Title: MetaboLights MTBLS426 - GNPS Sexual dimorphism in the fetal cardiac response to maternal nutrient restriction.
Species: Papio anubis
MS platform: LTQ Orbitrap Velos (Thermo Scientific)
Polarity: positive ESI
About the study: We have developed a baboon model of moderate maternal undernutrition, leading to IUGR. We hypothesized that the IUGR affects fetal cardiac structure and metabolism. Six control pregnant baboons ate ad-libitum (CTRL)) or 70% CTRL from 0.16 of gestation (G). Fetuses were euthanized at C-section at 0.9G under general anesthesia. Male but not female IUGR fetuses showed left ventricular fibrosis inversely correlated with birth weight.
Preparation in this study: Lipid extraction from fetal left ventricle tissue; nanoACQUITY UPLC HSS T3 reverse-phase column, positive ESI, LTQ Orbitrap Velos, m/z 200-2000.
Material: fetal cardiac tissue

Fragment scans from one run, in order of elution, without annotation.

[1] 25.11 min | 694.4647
676.487 11
644.546 100
635.478 18
184.006 17

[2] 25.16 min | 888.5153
870.655 100
852.728 15
829.676 13
770.610 21
752.564 21
747.716 40
728.588 12
643.600 12
629.645 21
425.452 15

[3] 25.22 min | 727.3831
709.648 74
677.413 45
669.536 55
668.565 100
667.660 54
619.460 42
603.583 30
586.503 29
575.849 45
184.074 66

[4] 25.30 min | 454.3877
395.398 100
339.420 19
325.305 32
311.373 32
297.255 31
293.304 39
283.222 32
275.284 22
269.185 23
255.192 22

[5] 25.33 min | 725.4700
659.261 18
619.138 14
618.265 100
575.609 17
574.692 79
533.673 28
517.663 70
476.665 26
433.220 18
216.157 23

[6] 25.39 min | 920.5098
902.634 100
861.651 19
779.614 75
694.503 21
682.506 25
603.536 29
589.513 32
559.585 47
505.475 29
341.320 56

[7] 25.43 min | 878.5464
860.582 86
844.735 63
819.594 79
718.546 44
689.597 28
660.528 62
646.512 100
641.631 26
594.457 32
184.070 28

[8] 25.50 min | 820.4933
637.484 6
364.261 8
297.133 4
266.284 15
248.128 15
205.086 4
184.073 100
163.075 4
129.054 4
121.065 4

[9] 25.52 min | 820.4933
802.626 100
788.740 12
784.754 15
761.670 16
679.614 22
660.540 57
630.512 13
457.323 15
420.380 13
364.312 65

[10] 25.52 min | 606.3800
465.357 20
453.357 22
395.315 5
341.304 6
184.073 100

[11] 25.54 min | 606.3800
588.446 10
508.540 14
465.440 100
453.425 93
392.361 7
340.158 4
184.012 79

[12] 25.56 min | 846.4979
828.680 100
814.702 12
812.786 9
810.693 18
787.685 36
705.637 20
686.519 10
674.583 7
390.334 14
184.040 13

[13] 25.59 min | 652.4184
635.618 17
634.521 100
609.481 32
572.583 8
529.463 12
511.514 39
467.507 13
412.194 57
392.335 13
184.077 33

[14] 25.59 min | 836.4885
777.466 18
695.484 10
653.474 87
411.310 15
313.273 11
302.214 8
301.211 62
184.073 100

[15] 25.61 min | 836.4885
818.660 61
800.745 10
793.574 10
777.586 100
695.619 31
653.729 8
505.482 8
451.447 17
411.375 13
313.335 18

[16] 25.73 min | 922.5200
904.704 100
863.718 31
835.651 30
781.666 82
762.601 22
549.505 25
519.507 25
513.504 20
467.490 25
341.382 54

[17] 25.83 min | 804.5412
786.699 100
772.748 5
770.688 13
768.674 14
663.695 11
650.566 5
645.565 9
364.400 6
313.335 5
184.025 40

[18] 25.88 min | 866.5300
848.603 100
807.576 37
725.667 31
706.548 12
681.735 12
565.521 22
564.548 13
440.416 12
439.484 19
341.306 24

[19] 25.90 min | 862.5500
844.654 100
826.687 14
803.647 18
721.644 16
702.568 31
673.581 11
672.674 18
630.479 13
479.326 11
183.992 18

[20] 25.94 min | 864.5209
846.616 100
723.576 56
704.485 27
686.470 19
607.591 10
577.469 14
569.451 23
563.480 55
439.371 41
341.314 42

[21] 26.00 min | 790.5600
772.691 100
771.791 9
754.653 17
605.690 13
550.513 8
184.035 14

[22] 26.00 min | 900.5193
629.400 12
627.428 5
499.335 6
485.322 16
433.292 7
341.306 13
207.998 17
184.073 100
146.981 15
120.966 5

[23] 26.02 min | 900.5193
882.700 100
866.761 33
864.754 22
841.445 75
813.576 28
715.651 38
697.654 38
682.589 32
668.483 36
640.626 40

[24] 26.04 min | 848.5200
830.647 100
816.675 10
812.648 20
798.736 9
789.590 12
760.629 13
730.650 18
707.642 21
392.344 35
341.318 19

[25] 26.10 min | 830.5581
812.625 100
796.616 4
794.616 26
771.598 5
689.573 12
672.518 5
671.561 6
590.406 6
548.280 9
183.931 17

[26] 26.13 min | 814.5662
797.693 4
796.673 100
795.788 6
778.758 12
755.594 14
754.607 8
673.616 10
574.385 7
183.992 13

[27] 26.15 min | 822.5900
804.596 96
790.638 39
786.618 21
772.612 69
763.646 12
754.655 18
724.677 7
704.548 100
650.526 76
183.952 18

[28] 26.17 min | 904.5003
886.702 100
870.802 42
868.696 26
845.775 26
844.912 19
786.679 17
763.614 18
719.777 28
672.605 21
392.326 58

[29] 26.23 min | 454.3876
395.327 100
339.298 19
325.287 26
311.231 27
297.303 28
293.283 30
283.116 26
275.259 17
269.232 22
255.141 20

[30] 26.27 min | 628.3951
610.429 20
569.415 12
487.409 37
392.319 100
237.056 11

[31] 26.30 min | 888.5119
870.640 100
852.659 14
829.618 18
770.625 21
747.558 24
728.593 15
703.705 12
698.652 10
425.331 12
341.330 17

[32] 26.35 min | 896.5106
837.487 6
713.493 11
451.342 9
439.341 100
395.315 16
341.304 33
310.310 5
184.073 24
173.081 6
99.044 7

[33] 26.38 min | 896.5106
878.634 48
860.567 26
837.593 18
755.610 30
736.522 9
595.455 12
580.442 14
562.529 9
439.369 100
341.310 16

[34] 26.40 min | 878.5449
860.643 99
844.595 55
819.605 100
737.481 20
718.520 23
660.502 39
646.477 50
640.495 89
594.458 91
183.980 21

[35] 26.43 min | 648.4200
507.395 80
506.392 10
397.321 21
396.319 14
343.311 24
342.308 21
341.305 15
184.073 100
166.094 14
165.091 22

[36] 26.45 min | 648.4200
630.482 5
507.486 100
506.485 16
505.482 12
184.020 7

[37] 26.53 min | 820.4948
364.260 21
266.284 18
184.073 100
173.081 15
129.054 6

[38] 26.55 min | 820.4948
802.663 100
788.625 13
761.693 20
716.700 11
679.711 18
630.534 12
588.498 16
457.337 14
364.314 94
266.280 12

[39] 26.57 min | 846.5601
828.749 78
812.625 10
810.656 11
787.599 16
758.538 100
705.601 14
686.498 6
606.464 6
390.266 11
183.974 13

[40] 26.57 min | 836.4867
777.466 25
695.484 6
653.474 100
411.310 5
313.273 5
184.073 90

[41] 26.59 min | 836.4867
818.630 48
800.601 9
793.619 5
777.555 100
695.602 12
653.583 11
651.653 8
451.396 7
411.334 7
313.258 8

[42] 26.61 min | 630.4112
612.492 20
587.421 5
571.468 9
489.501 69
394.351 4
393.294 5
392.351 100
364.363 5
239.088 11

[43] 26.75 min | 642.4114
624.539 35
583.469 8
501.554 27
392.471 8
364.323 63
279.171 100
163.011 6

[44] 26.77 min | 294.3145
277.300 63
276.183 100
254.099 14
233.127 18
229.157 11
221.239 10
192.061 12
175.188 23
169.911 16
84.100 11

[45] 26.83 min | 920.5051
902.592 98
861.701 52
779.603 57
672.608 27
640.560 20
628.523 40
517.446 19
505.456 100
425.476 35
341.342 60

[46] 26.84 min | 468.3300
468.334 90
450.324 67
449.322 11
394.298 19
314.332 59
313.329 24
312.326 24
296.322 100
295.319 52
294.315 56

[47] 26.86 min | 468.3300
451.453 4
450.408 100
449.437 35
425.439 7
314.373 14
312.359 6

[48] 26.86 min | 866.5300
807.483 9
683.491 15
565.399 32
564.398 16
563.394 7
439.341 18
343.312 9
342.308 19
341.305 43
184.073 100

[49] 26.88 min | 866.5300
848.612 100
807.690 65
725.642 65
706.547 34
688.581 37
579.518 22
565.482 45
564.582 23
439.408 24
341.351 60

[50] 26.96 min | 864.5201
846.587 64
723.628 90
704.559 50
686.523 42
656.501 18
577.539 53
563.522 100
533.521 48
439.432 26
341.343 52

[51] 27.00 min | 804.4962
786.663 95
770.640 100
752.679 27
663.705 28
645.654 24
629.609 17
611.582 32
545.503 20
411.426 17
313.318 29

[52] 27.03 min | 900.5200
717.537 7
616.366 5
557.283 29
485.326 4
433.292 43
341.304 12
185.076 4
184.073 100
146.982 8

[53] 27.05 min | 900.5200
882.660 100
864.671 68
841.686 50
715.718 31
697.703 25
682.635 26
668.452 29
640.716 30
616.365 32
341.336 27

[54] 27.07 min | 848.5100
830.685 100
816.780 22
812.669 22
798.753 36
760.622 22
730.675 39
707.697 24
676.626 38
392.390 35
184.039 16

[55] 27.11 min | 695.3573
675.182 4
556.976 4
472.185 4
440.149 4
411.123 4
349.061 4
341.303 5
321.030 5
185.076 13
184.073 100

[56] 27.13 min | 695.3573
678.616 42
677.619 82
663.553 46
652.555 66
651.651 59
637.537 86
635.584 85
597.645 57
554.522 46
183.974 100

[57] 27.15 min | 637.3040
629.069 61
619.524 10
581.352 100
525.365 9
502.892 5
496.569 6
469.169 5
393.142 31
337.107 9

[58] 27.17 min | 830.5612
813.625 5
812.607 100
796.626 10
794.622 23
771.567 8
690.464 8
689.506 23
671.617 7
183.961 18

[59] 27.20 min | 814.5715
796.672 100
795.814 8
778.650 14
755.595 11
754.598 5
714.543 10
674.540 5
673.630 37
574.427 8
184.005 15

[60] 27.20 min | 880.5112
821.489 6
697.500 16
507.366 7
439.341 5
395.316 4
341.305 11
185.077 8
184.073 100
173.081 11

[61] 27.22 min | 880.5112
862.552 100
844.608 32
821.493 78
739.634 43
720.515 19
662.588 14
507.364 18
439.366 22
392.311 30
341.363 20

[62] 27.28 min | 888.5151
870.675 100
852.653 23
829.685 20
828.722 12
770.713 23
747.676 35
728.542 24
703.772 15
425.431 17
341.337 21

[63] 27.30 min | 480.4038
463.504 26
462.480 100
421.438 17
351.381 20
339.323 27
325.363 24
283.266 18
255.187 24
175.124 16
104.089 17

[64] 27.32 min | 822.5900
804.702 44
790.716 40
786.698 15
772.712 66
763.709 5
754.762 11
704.625 100
681.747 4
650.564 23
184.018 13

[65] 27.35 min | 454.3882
437.473 27
436.260 30
395.418 100
339.264 18
325.244 22
311.308 25
297.280 30
293.305 39
283.131 28
255.206 18

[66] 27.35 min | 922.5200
739.510 7
549.379 15
519.368 9
467.371 5
395.314 10
383.316 6
341.305 25
310.310 6
184.073 100
109.064 6

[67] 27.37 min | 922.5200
904.747 90
863.628 32
781.665 80
660.514 33
642.637 34
563.464 39
549.557 33
519.483 100
465.404 34
341.362 45

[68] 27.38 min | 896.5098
837.489 8
713.494 13
451.342 18
439.342 100
395.316 9
341.305 32
310.310 6
184.073 20
173.081 8
99.044 8

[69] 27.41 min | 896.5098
878.643 24
860.650 11
837.654 21
755.677 36
595.490 15
580.513 16
562.470 14
451.458 11
439.425 100
341.356 24

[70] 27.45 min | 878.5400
860.667 100
844.731 21
819.672 91
737.760 21
718.537 23
660.556 46
646.576 41
640.583 54
594.513 83
184.085 25

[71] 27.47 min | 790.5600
772.664 100
754.666 7
649.721 4
605.629 11
183.995 13

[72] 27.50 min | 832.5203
814.680 100
798.783 5
796.730 21
778.770 6
691.686 45
673.706 17
655.573 8
341.417 9
184.019 11

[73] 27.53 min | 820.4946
364.261 11
266.284 10
225.112 6
184.073 100
173.081 14
129.055 4

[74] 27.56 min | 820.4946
802.678 100
784.602 14
761.595 10
716.666 9
679.637 19
602.601 13
588.521 11
457.393 12
431.314 10
364.330 80

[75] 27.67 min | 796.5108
778.608 100
760.584 11
752.672 6
737.589 21
655.578 28
611.539 71
433.284 15
407.282 12
390.317 9
183.987 13

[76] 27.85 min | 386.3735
369.359 67
368.382 100
351.354 14
344.296 13
339.274 8
331.246 9
330.261 8
327.212 15
308.823 21
129.023 12

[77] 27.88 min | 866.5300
683.484 9
565.398 7
439.342 8
343.311 5
342.308 11
341.305 23
185.077 5
184.073 100

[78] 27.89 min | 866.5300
848.676 100
834.692 14
832.706 18
807.634 47
748.604 15
725.683 22
706.536 21
681.741 14
439.415 20
341.384 23

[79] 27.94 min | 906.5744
888.785 87
760.647 38
754.633 35
746.629 100
734.707 13
728.648 11
717.661 39
716.657 44
688.663 12
506.593 15

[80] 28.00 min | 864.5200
846.585 100
723.582 98
704.458 60
674.471 30
656.468 37
577.517 42
571.453 33
563.477 40
533.447 89
341.309 56

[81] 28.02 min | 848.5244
830.649 100
816.694 21
812.673 13
798.696 30
730.630 44
707.630 22
676.598 19
457.327 9
392.340 73
184.004 10

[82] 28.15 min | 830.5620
812.677 100
796.602 11
794.638 27
742.617 61
690.575 9
689.628 26
674.598 19
671.629 8
548.369 11
184.028 19

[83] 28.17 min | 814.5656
796.707 100
795.876 12
778.689 19
770.762 7
755.641 13
714.631 11
674.622 8
673.677 46
574.440 11
184.007 18

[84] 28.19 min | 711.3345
693.558 62
668.543 22
653.537 28
652.475 48
651.383 65
613.614 28
570.413 21
569.510 23
444.326 22
184.005 100

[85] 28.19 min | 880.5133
821.493 14
697.501 46
507.367 17
439.342 10
395.314 7
392.292 10
341.305 20
184.073 100
173.081 28
129.055 7

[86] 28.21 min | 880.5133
862.649 100
844.649 39
821.663 74
739.667 31
720.582 17
630.504 14
507.471 35
439.385 24
392.391 52
341.391 32

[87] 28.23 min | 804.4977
786.636 100
770.717 35
768.693 25
752.642 33
734.629 21
663.648 55
645.702 22
629.578 21
313.364 31
184.038 28

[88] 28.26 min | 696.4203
678.515 17
616.623 14
598.530 98
555.493 14
547.489 86
430.184 100
412.188 64
356.117 21
341.415 14
263.094 14

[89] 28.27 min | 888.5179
705.508 5
629.441 9
599.428 4
425.325 11
341.304 22
184.073 100

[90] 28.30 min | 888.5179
870.636 100
747.682 46
734.680 26
722.645 16
643.715 24
637.613 15
629.592 19
599.614 26
425.434 18
341.352 28

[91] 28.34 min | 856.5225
838.656 100
822.750 15
820.713 23
813.607 15
797.624 24
715.612 32
697.630 18
679.678 12
657.594 9
639.599 12

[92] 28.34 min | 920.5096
861.470 5
737.497 11
425.325 100
341.305 55
310.309 9
184.073 86
159.065 13
155.010 9
142.026 6
95.085 10

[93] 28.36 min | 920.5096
902.629 90
888.678 12
886.699 10
861.684 36
860.762 9
796.566 11
779.710 26
612.460 14
425.410 100
341.348 57

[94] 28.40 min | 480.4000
463.423 41
462.433 100
422.465 13
339.404 18
337.402 15
311.292 13
283.187 11
269.228 18
241.153 11
181.203 13

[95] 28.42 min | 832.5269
744.476 18
743.467 9
691.515 4
358.238 7
341.305 28
340.227 5
315.196 4
255.174 5
185.077 6
184.073 100

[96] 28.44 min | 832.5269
814.692 100
798.663 28
796.664 35
744.651 16
691.637 43
673.662 33
655.682 16
591.562 17
573.550 45
341.357 23

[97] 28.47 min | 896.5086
837.486 14
749.398 18
713.493 20
625.409 9
451.341 15
439.341 100
395.316 9
341.304 37
184.073 35
173.081 10

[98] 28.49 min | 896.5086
878.795 25
837.611 70
755.627 53
724.482 35
583.499 18
580.439 11
562.476 12
451.414 22
439.424 100
341.334 46

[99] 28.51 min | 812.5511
794.711 100
793.868 4
776.764 13
753.648 42
671.657 24
653.603 4
572.435 5
184.020 14

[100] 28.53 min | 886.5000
868.620 62
740.572 52
726.540 100
708.510 75
701.706 36
697.577 26
696.490 43
690.543 52
683.608 24
678.490 32
